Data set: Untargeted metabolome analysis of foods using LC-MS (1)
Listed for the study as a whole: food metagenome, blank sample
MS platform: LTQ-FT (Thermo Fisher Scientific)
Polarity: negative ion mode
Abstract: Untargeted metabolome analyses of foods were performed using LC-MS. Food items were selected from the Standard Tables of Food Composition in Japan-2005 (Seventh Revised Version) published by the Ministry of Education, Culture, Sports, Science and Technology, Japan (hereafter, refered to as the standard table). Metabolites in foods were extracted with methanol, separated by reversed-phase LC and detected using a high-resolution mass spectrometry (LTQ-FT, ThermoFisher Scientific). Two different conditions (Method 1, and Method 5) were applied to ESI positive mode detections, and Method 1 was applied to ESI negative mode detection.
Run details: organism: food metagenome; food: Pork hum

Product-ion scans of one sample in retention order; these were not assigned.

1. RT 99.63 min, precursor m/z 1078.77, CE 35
1) 734.19 2
2) 748.50 46
3) 749.56 95
4) 750.52 100

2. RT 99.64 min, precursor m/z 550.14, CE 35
1) 201.85 12
2) 219.81 68
3) 454.18 100
4) 504.31 3
5) 505.36 3
6) 506.23 3
7) 513.54 3
8) 514.33 27
9) 532.33 3

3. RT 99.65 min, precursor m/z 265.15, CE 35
1) 96.79 100

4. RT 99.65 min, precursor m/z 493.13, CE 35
1) 454.23 44
2) 455.25 22
3) 456.24 100
4) 457.26 43

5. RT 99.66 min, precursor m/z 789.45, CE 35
1) 279.27 30
2) 329.30 37
3) 456.20 39
4) 457.25 33
5) 458.22 100
6) 459.18 20
7) 526.43 6
8) 750.58 11
9) 751.49 10
10) 752.51 12

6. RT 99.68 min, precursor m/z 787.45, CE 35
1) 441.20 3
2) 454.24 9
3) 455.40 17
4) 456.24 100
5) 457.19 27
6) 748.54 7
7) 749.68 4
8) 750.59 10
9) 751.63 5

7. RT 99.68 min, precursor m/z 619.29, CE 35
1) 223.09 4
2) 241.05 24
3) 259.28 13
4) 303.30 100
5) 315.14 30
6) 333.30 3
7) 436.43 8
8) 439.28 45
9) 600.20 3
10) 601.27 3

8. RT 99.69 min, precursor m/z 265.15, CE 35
1) 96.86 100
2) 221.00 2

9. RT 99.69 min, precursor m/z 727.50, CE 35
1) 295.25 100
2) 296.34 30
3) 311.20 18
4) 329.42 7
5) 582.16 8
6) 589.45 7
7) 607.58 8
8) 680.75 22
9) 681.47 52
10) 682.46 58

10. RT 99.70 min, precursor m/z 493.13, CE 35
1) 454.29 44
2) 455.26 33
3) 456.22 100
4) 457.23 62

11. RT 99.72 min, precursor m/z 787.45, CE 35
1) 441.35 4
2) 454.23 9
3) 455.26 12
4) 456.24 100
5) 457.20 27
6) 748.53 3
7) 749.55 6
8) 750.54 9
9) 751.52 5

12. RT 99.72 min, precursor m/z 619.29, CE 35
1) 241.05 20
2) 259.36 13
3) 303.33 100
4) 315.14 50
5) 333.24 4
6) 436.27 7
7) 439.34 46
8) 573.20 5
9) 575.40 2
10) 600.32 4

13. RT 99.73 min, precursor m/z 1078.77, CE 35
1) 748.59 43
2) 749.56 55
3) 750.52 100

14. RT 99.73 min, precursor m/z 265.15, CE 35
1) 96.88 100

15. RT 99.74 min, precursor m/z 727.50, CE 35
1) 295.33 100
2) 296.39 14
3) 311.34 7
4) 329.37 11
5) 589.44 9
6) 607.43 12
7) 608.64 7
8) 681.22 74
9) 682.08 29
10) 682.72 27

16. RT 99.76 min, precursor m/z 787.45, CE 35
1) 441.30 2
2) 454.25 11
3) 455.44 18
4) 456.22 100
5) 457.22 17
6) 748.56 6
7) 749.70 3
8) 750.58 11
9) 751.66 4

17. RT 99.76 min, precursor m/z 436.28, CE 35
1) 139.93 6
2) 152.91 2
3) 195.98 100
4) 239.32 12
5) 393.38 7

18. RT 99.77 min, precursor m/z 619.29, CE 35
1) 223.02 3
2) 241.13 23
3) 259.29 11
4) 303.29 100
5) 315.17 37
6) 436.21 6
7) 439.23 50
8) 573.25 3
9) 582.69 3
10) 583.54 3

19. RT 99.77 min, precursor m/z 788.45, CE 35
1) 279.29 19
2) 329.37 22
3) 455.51 12
4) 456.24 80
5) 457.24 100
6) 458.26 68
7) 749.54 10
8) 750.51 13
9) 751.53 14
10) 752.58 11

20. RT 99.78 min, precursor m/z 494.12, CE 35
1) 241.06 2
2) 436.46 23
3) 455.40 24
4) 456.29 100
5) 457.26 49
6) 458.20 72
7) 475.43 3
8) 477.30 3
9) 479.34 12

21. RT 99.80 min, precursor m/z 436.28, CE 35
1) 139.99 5
2) 195.99 100
3) 239.23 13
4) 393.30 5
5) 417.37 3

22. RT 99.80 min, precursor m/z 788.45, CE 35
1) 279.33 12
2) 329.27 14
3) 454.28 6
4) 455.26 11
5) 456.26 94
6) 457.23 100
7) 458.26 62
8) 749.61 13
9) 750.56 13
10) 751.55 17

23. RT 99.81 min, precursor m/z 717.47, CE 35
1) 293.01 4
2) 295.31 4
3) 387.44 7
4) 388.21 5
5) 672.47 19
6) 682.35 100
7) 683.52 12
8) 700.24 5
9) 708.57 5
10) 717.57 15

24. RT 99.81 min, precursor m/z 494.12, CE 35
1) 241.06 3
2) 436.50 8
3) 455.44 28
4) 456.30 100
5) 457.30 40
6) 458.34 71
7) 475.45 2
8) 476.35 4
9) 477.33 4
10) 479.19 23

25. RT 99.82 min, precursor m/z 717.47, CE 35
1) 295.62 8
2) 387.95 18
3) 419.25 6
4) 459.45 6
5) 673.18 59
6) 675.96 15
7) 681.70 16
8) 682.59 100
9) 683.45 38
10) 701.18 20

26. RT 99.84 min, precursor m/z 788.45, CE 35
1) 279.37 9
2) 329.27 12
3) 455.49 13
4) 456.25 90
5) 457.25 100
6) 458.27 81
7) 749.49 10
8) 750.56 15
9) 751.54 15
10) 752.59 9

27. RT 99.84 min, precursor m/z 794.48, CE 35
1) 464.20 10
2) 465.23 3
3) 697.32 2
4) 748.54 55
5) 749.52 100
6) 777.18 2

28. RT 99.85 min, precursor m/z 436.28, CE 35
1) 139.99 4
2) 195.99 100
3) 239.25 14
4) 393.46 5
5) 417.33 3

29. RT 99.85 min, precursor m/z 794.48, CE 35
1) 452.27 3
2) 464.17 3
3) 465.31 4
4) 466.30 9
5) 496.53 3
6) 497.38 3
7) 518.09 3
8) 749.52 84
9) 750.51 100
10) 778.40 3

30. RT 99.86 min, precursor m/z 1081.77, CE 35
1) 736.47 2
2) 748.77 9
3) 749.58 27
4) 750.55 100
5) 751.65 85

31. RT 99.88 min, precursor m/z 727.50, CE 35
1) 277.30 4
2) 295.22 100
3) 311.30 12
4) 329.31 12
5) 589.47 8
6) 607.07 3
7) 607.68 11
8) 680.62 23
9) 681.29 27
10) 709.52 3

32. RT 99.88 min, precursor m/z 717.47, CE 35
1) 419.42 52
2) 643.48 40
3) 671.32 98
4) 680.59 81
5) 681.65 64
6) 682.58 100
7) 698.92 97
8) 700.43 40
9) 715.84 40
10) 717.78 77

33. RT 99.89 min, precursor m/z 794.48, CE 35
1) 464.41 7
2) 465.26 2
3) 495.45 2
4) 748.46 47
5) 749.55 100
6) 777.39 2

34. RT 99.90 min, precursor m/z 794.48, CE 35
1) 464.43 3
2) 465.34 4
3) 466.22 7
4) 497.28 3
5) 749.53 88
6) 750.53 100
7) 760.02 4
8) 760.67 3
9) 778.78 2

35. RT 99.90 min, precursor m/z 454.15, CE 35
1) 200.85 100
2) 215.86 3
3) 218.89 3
4) 256.82 3
5) 407.37 10
6) 408.40 2
7) 417.26 4
8) 419.31 7
9) 439.35 24

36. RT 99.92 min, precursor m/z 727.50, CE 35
1) 277.30 5
2) 295.28 100
3) 311.35 13
4) 329.34 5
5) 456.53 4
6) 589.43 10
7) 607.55 11
8) 680.40 3
9) 681.16 40
10) 709.30 3

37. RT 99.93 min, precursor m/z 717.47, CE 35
1) 295.25 30
2) 372.39 30
3) 670.41 73
4) 671.42 91
5) 680.66 83
6) 681.63 100
7) 682.68 86
8) 698.95 38
9) 699.57 33
10) 717.68 40

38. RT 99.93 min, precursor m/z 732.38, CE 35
1) 433.16 3
2) 454.32 100
3) 477.48 4
4) 479.23 14
5) 601.34 6
6) 697.77 2
7) 713.62 3
8) 715.40 2
9) 717.55 14
10) 732.62 4

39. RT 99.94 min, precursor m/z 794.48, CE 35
1) 420.34 2
2) 464.19 4
3) 465.23 4
4) 495.35 2
5) 496.34 3
6) 748.49 58
7) 749.53 100
8) 759.47 4

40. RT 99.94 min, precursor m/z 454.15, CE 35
1) 200.92 100
2) 201.95 3
3) 215.92 4
4) 407.38 12
5) 408.47 2
6) 417.28 3
7) 419.32 10
8) 435.06 3
9) 436.31 4
10) 439.17 28

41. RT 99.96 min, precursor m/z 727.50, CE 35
1) 293.26 2
2) 295.27 100
3) 311.20 11
4) 313.16 2
5) 329.33 8
6) 589.52 8
7) 607.41 10
8) 680.68 15
9) 681.35 32
10) 709.13 3

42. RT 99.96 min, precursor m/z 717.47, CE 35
1) 462.83 37
2) 670.23 37
3) 671.34 100
4) 680.47 53
5) 682.73 30
6) 698.59 38
7) 699.42 24
8) 700.70 24
9) 715.58 57
10) 717.55 58

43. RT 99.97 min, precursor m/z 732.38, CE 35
1) 454.21 100
2) 477.23 3
3) 479.35 16
4) 481.39 2
5) 686.18 3
6) 713.45 2
7) 715.68 4
8) 717.48 18
9) 732.58 4

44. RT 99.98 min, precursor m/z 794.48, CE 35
1) 452.36 3
2) 464.19 3
3) 466.23 9
4) 749.55 59
5) 750.53 100
6) 759.81 2
7) 760.54 2

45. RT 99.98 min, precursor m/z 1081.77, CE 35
1) 735.63 2
2) 748.53 15
3) 749.63 45
4) 750.57 100
5) 751.59 89

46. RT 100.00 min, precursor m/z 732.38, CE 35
1) 454.25 100
2) 477.32 3
3) 479.22 13
4) 601.61 2
5) 686.37 3
6) 717.53 15

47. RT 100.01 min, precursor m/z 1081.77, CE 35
1) 748.64 18
2) 749.69 39
3) 750.58 100
4) 751.55 87

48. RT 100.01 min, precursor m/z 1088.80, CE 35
1) 712.66 19
2) 713.82 6
3) 740.70 5
4) 758.45 67
5) 759.37 7
6) 788.80 7
7) 811.29 5
8) 835.57 8
9) 1042.67 100
10) 1043.61 42

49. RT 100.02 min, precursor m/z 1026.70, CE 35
1) 641.44 2
2) 696.59 6
3) 748.54 100
4) 1008.76 2

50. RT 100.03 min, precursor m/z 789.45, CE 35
1) 279.26 17
2) 329.31 29
3) 456.25 37
4) 457.42 59
5) 458.24 100
6) 459.21 24
7) 742.45 5
8) 750.50 16
9) 751.56 11
10) 752.53 8

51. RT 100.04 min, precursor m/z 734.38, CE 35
1) 454.26 35
2) 455.28 58
3) 456.30 100
4) 479.34 8
5) 480.32 7
6) 481.32 6
7) 717.66 5
8) 718.59 6
9) 719.50 10
10) 734.53 18

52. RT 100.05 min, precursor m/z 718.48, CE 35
1) 295.35 24
2) 388.08 17
3) 419.35 11
4) 437.94 9
5) 629.48 14
6) 671.69 31
7) 672.44 22
8) 682.68 100
9) 700.48 19
10) 718.71 20

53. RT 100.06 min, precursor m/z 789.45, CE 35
1) 279.25 32
2) 329.29 44
3) 330.33 6
4) 456.17 34
5) 457.22 33
6) 458.20 100
7) 459.29 30
8) 750.60 17
9) 751.54 10
10) 752.48 10

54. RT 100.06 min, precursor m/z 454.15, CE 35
1) 200.83 100
2) 201.86 3
3) 215.92 3
4) 256.85 2
5) 407.38 29
6) 408.43 4
7) 419.30 9
8) 435.17 7
9) 436.23 3
10) 439.18 26

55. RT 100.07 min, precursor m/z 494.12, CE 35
1) 241.08 2
2) 436.43 33
3) 455.23 24
4) 456.26 100
5) 457.25 58
6) 458.21 68
7) 459.26 3
8) 475.42 4
9) 476.28 2
10) 479.18 11

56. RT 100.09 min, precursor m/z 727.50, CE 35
1) 277.36 4
2) 293.37 3
3) 295.26 100
4) 296.29 3
5) 311.39 15
6) 329.34 11
7) 589.50 8
8) 607.45 10
9) 681.16 88
10) 682.39 12

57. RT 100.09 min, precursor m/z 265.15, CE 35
1) 96.89 100

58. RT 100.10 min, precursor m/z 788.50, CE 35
1) 279.33 30
2) 329.33 40
3) 454.22 7
4) 455.34 13
5) 456.24 87
6) 457.27 100
7) 458.29 63
8) 749.50 11
9) 750.53 11
10) 751.61 17

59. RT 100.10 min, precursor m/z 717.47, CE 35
1) 295.27 28
2) 313.46 12
3) 407.25 23
4) 421.32 10
5) 609.50 14
6) 660.60 11
7) 673.26 39
8) 680.52 11
9) 682.61 100
10) 683.62 34

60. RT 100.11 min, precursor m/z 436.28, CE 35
1) 140.05 4
2) 152.94 4
3) 195.99 100
4) 197.05 6
5) 239.26 10
6) 393.33 8

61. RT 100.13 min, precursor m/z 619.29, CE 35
1) 223.02 2
2) 241.11 26
3) 259.26 10
4) 303.27 100
5) 315.09 39
6) 436.45 13
7) 437.51 2
8) 439.34 39
9) 583.46 3

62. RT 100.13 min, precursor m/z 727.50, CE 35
1) 277.32 5
2) 295.27 100
3) 311.24 9
4) 329.34 12
5) 447.36 3
6) 589.41 7
7) 607.49 10
8) 680.61 19
9) 681.24 79
10) 682.28 9

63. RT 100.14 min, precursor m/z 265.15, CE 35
1) 96.80 100

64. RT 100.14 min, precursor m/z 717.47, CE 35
1) 296.34 44
2) 317.22 31
3) 329.49 33
4) 387.47 46
5) 420.23 32
6) 673.32 97
7) 682.12 88
8) 682.98 87
9) 683.70 91
10) 700.80 100

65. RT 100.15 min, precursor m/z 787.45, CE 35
1) 441.24 2
2) 454.26 10
3) 456.12 100
4) 457.26 23
5) 748.49 3
6) 749.70 4
7) 750.62 5
8) 751.56 5

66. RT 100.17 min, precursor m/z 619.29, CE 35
1) 223.06 2
2) 241.02 21
3) 259.29 11
4) 303.31 100
5) 315.07 41
6) 333.14 3
7) 436.41 10
8) 437.39 2
9) 439.23 47

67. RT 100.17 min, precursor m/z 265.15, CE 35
1) 96.82 100

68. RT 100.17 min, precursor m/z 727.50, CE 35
1) 277.38 6
2) 295.28 97
3) 311.29 10
4) 329.41 16
5) 369.04 3
6) 447.38 3
7) 589.51 9
8) 607.49 11
9) 681.13 100
10) 682.25 6

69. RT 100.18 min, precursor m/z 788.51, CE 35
1) 279.21 69
2) 329.38 100
3) 456.27 33
4) 457.26 30
5) 458.32 37
6) 476.43 14
7) 508.39 6
8) 526.44 9
9) 750.62 7
10) 751.64 5

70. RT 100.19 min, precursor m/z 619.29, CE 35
1) 223.11 5
2) 241.11 25
3) 259.23 11
4) 303.26 100
5) 304.35 23
6) 315.09 50
7) 316.09 5
8) 333.27 4
9) 439.25 57
10) 440.29 11

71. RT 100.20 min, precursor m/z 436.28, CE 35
1) 139.87 5
2) 152.97 3
3) 196.03 100
4) 239.35 11
5) 393.29 6

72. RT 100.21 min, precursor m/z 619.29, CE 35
1) 223.07 4
2) 241.08 26
3) 259.23 10
4) 303.35 100
5) 315.13 43
6) 436.40 13
7) 437.48 2
8) 439.30 38
9) 583.51 3

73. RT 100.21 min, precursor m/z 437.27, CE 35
1) 139.96 5
2) 152.97 3
3) 195.97 100
4) 197.07 5
5) 239.21 11
6) 240.22 2
7) 393.35 8

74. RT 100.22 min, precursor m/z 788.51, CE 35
1) 279.28 83
2) 329.35 100
3) 455.22 4
4) 456.24 20
5) 457.25 27
6) 458.17 36
7) 476.36 11
8) 508.28 9
9) 526.47 12
10) 752.41 6

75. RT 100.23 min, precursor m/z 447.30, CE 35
1) 255.36 100
2) 283.24 11
3) 301.20 19
4) 385.53 8
5) 389.23 92
6) 401.09 34
7) 403.50 21
8) 405.37 12
9) 411.37 9
10) 429.33 55

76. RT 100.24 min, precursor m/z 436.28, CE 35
1) 140.07 5
2) 152.89 4
3) 195.96 100
4) 239.24 12
5) 393.31 6

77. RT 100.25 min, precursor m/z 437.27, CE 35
1) 140.01 5
2) 153.03 3
3) 195.97 100
4) 197.09 6
5) 239.24 12
6) 393.32 7

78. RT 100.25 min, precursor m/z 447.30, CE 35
1) 255.22 100
2) 283.28 14
3) 385.33 32
4) 387.58 14
5) 389.29 99
6) 401.18 28
7) 403.56 32
8) 405.36 37
9) 429.37 45
10) 431.31 14

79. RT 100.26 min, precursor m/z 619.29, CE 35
1) 205.12 3
2) 241.09 31
3) 259.30 11
4) 303.33 100
5) 304.39 25
6) 315.15 45
7) 316.11 4
8) 439.34 48
9) 440.34 14
10) 583.67 5

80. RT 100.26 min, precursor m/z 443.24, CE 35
1) 335.37 9
2) 353.40 32
3) 369.36 10
4) 387.36 100
5) 388.87 31
6) 389.49 15
7) 399.41 19
8) 407.31 19
9) 424.46 11
10) 425.41 24

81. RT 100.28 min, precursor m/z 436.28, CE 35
1) 140.02 3
2) 152.98 2
3) 196.00 100
4) 239.33 12
5) 393.35 9

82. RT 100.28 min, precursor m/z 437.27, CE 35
1) 140.06 4
2) 153.03 4
3) 196.07 100
4) 197.06 5
5) 239.24 12
6) 240.38 2
7) 393.35 8
8) 394.45 2
9) 419.35 3

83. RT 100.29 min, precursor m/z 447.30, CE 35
1) 255.29 100
2) 283.14 15
3) 299.35 12
4) 389.31 63
5) 401.05 33
6) 402.50 15
7) 403.52 39
8) 405.46 12
9) 411.42 13
10) 429.35 50

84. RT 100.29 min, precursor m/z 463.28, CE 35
1) 196.04 100
2) 209.11 13
3) 401.38 64
4) 402.28 21
5) 403.40 16
6) 419.44 13
7) 445.35 74
8) 446.67 32
9) 447.34 72
10) 448.49 35

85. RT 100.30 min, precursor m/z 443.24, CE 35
1) 249.28 10
2) 335.38 11
3) 353.32 28
4) 387.49 100
5) 388.50 18
6) 389.50 28
7) 405.34 10
8) 407.49 30
9) 424.32 20
10) 425.18 21

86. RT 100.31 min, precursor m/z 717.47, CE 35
1) 280.35 27
2) 295.31 100
3) 329.09 30
4) 643.08 31
5) 657.53 33
6) 673.43 48
7) 680.61 43
8) 681.58 91
9) 698.48 53
10) 699.61 29

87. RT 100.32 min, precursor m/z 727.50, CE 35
1) 277.28 4
2) 293.30 3
3) 295.24 100
4) 311.33 14
5) 329.37 10
6) 385.22 4
7) 589.68 10
8) 607.56 18
9) 680.31 12
10) 681.34 60

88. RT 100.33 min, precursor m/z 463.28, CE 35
1) 196.11 100
2) 197.07 13
3) 265.34 16
4) 401.28 66
5) 402.37 23
6) 403.38 13
7) 445.30 73
8) 446.59 25
9) 447.42 88
10) 448.41 24

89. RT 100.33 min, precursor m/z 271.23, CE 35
1) 225.23 100
2) 253.28 3

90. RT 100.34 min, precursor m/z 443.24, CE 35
1) 321.15 10
2) 335.35 10
3) 351.41 9
4) 353.29 38
5) 387.39 100
6) 389.36 18
7) 399.33 14
8) 407.31 19
9) 424.43 22
10) 425.33 41

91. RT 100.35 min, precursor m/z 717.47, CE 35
1) 295.43 73
2) 329.28 57
3) 462.74 38
4) 573.09 37
5) 589.34 31
6) 670.57 33
7) 673.07 39
8) 674.33 39
9) 680.69 69
10) 698.64 100

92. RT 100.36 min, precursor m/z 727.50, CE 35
1) 277.35 4
2) 293.38 4
3) 295.28 100
4) 311.31 11
5) 329.34 14
6) 589.52 16
7) 607.51 19
8) 680.62 18
9) 681.29 56
10) 691.45 3

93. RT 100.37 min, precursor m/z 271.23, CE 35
1) 225.22 100
2) 253.28 4

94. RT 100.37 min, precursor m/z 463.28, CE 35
1) 196.06 65
2) 209.11 12
3) 265.34 7
4) 401.33 49
5) 402.46 21
6) 419.44 19
7) 445.38 66
8) 446.49 21
9) 447.43 100
10) 448.34 29

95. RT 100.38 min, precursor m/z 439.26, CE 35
1) 175.08 29
2) 196.12 57
3) 197.11 35
4) 198.14 39
5) 240.36 9
6) 377.34 38
7) 395.32 26
8) 403.32 13
9) 420.30 12
10) 421.38 100

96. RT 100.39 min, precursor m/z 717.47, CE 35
1) 295.23 100
2) 329.30 63
3) 419.34 26
4) 436.39 42
5) 638.40 25
6) 670.52 22
7) 679.91 38
8) 681.03 50
9) 681.67 22
10) 698.86 56

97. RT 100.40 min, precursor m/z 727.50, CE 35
1) 277.16 4
2) 293.36 3
3) 295.27 100
4) 311.27 11
5) 329.41 12
6) 589.49 10
7) 607.49 12
8) 679.98 4
9) 680.61 13
10) 681.27 44

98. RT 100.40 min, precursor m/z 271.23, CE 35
1) 225.21 100
2) 253.25 4

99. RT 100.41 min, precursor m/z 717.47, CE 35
1) 293.30 67
2) 295.23 100
3) 329.50 55
4) 659.36 47
5) 673.79 66
6) 679.63 36
7) 680.96 33
8) 681.64 49
9) 682.71 42
10) 699.48 40

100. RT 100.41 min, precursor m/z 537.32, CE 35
1) 436.47 42
2) 463.34 37
3) 469.39 18
4) 479.32 38
5) 493.49 22
6) 501.45 40
7) 518.53 45
8) 519.50 100
9) 521.47 16
10) 536.92 16
